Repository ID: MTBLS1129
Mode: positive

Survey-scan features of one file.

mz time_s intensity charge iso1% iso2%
492.648 167 7.4e3 - - -
456.236 167 6.8e3 2 44 -
456.484 167 5.8e3 - - -
492.453 167 5.4e3 - - -
416.200 167 5.1e3 - - -
356.683 167 4.9e3 - - -
544.626 167 4.7e3 3 95 -
615.557 167 4.4e3 - - -
583.306 167 4.3e3 2 61 -
492.848 167 5.0e3 - - -
495.765 167 3.9e3 - - -
442.927 167 1.8e4 - - -
663.885 167 9.0e3 2 74 -
218.977 167 4.1e3 - - -
441.786 167 4.1e3 - - -
455.575 167 4.0e3 - - -
245.135 167 4.5e3 - - -
670.329 168 8.3e3 2 65 -
713.848 168 6.2e3 2 88 -
328.222 168 5.1e3 - - -
459.875 168 4.4e3 - - -
488.883 168 4.0e3 3 92 -
609.297 168 8.6e3 1 44 -
231.907 168 5.6e3 - - -
305.153 168 5.4e3 2 42 -
462.255 168 1.9e4 1 23 -
443.604 168 1.5e4 3 42 -
250.605 168 6.2e3 - - -
664.900 168 4.3e3 - - -
472.772 168 3.8e3 2 65 -
447.594 168 3.8e3 - - -
384.534 169 4.0e3 - - -
126.990 169 4.5e3 - - -
557.290 169 3.8e3 - - -
695.038 169 4.6e3 3 122 -
578.304 169 4.3e3 3 82 -
493.275 170 7.6e3 - - -
273.095 170 4.3e3 - - -
493.075 170 4.0e3 - - -
522.282 170 3.8e3 - - -
